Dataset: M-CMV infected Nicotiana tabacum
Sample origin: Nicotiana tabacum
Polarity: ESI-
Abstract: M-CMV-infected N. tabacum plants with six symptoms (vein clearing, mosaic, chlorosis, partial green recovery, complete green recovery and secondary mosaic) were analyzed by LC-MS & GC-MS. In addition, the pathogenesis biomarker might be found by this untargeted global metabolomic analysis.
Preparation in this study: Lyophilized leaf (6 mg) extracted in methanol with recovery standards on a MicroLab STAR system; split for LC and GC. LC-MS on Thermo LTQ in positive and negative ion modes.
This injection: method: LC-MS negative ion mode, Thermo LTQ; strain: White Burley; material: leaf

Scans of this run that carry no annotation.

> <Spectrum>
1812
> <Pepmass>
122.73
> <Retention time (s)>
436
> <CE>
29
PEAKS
58.90,4;
77.80,5;
78.98,1;
89.04,1;
93.80,5;
103.82,6;
104.75,7;
122.94,100

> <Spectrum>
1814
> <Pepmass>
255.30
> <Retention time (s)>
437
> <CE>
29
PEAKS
183.19,8;
191.96,5;
193.30,6;
208.99,8;
212.72,9;
225.39,6;
231.02,8;
233.32,7;
237.06,31;
238.36,9;
239.20,8;
240.98,7;
241.83,5;
255.23,100

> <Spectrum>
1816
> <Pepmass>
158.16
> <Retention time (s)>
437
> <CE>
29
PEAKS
96.75,1;
111.97,1;
112.95,3;
113.93,1;
128.93,1;
138.96,3;
140.82,1;
158.04,100

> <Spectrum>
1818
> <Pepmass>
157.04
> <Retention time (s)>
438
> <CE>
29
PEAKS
110.97,1;
112.92,4;
114.94,1;
128.94,1;
139.03,2;
156.94,100

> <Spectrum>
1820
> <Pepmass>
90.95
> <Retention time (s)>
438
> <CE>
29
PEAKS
73.01,1;
89.03,2;
90.78,100

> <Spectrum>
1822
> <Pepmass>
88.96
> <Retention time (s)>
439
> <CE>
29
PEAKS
58.90,1;
70.88,1;
88.77,100

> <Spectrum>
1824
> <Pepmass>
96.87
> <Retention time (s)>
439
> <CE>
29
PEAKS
52.81,3;
96.65,100

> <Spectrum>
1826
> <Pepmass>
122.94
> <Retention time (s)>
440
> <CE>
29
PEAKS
58.82,3;
61.84,4;
77.77,3;
79.63,4;
92.98,2;
94.91,3;
101.84,2;
103.86,6;
104.95,7;
108.93,2;
122.90,100

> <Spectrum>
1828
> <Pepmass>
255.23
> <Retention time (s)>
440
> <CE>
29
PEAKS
192.15,5;
193.13,3;
194.90,5;
209.32,3;
210.79,4;
226.28,5;
235.04,3;
236.04,2;
237.06,26;
238.33,4;
241.12,32;
241.94,9;
245.35,5;
255.11,100

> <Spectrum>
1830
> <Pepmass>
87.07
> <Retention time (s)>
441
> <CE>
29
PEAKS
85.71,9;
86.70,100

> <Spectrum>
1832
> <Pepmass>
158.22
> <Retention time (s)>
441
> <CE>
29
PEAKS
96.85,1;
98.86,1;
110.85,1;
112.83,2;
114.89,1;
138.82,3;
140.94,1;
157.96,100

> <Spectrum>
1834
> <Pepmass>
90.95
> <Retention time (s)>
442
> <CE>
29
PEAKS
89.06,3;
90.89,100
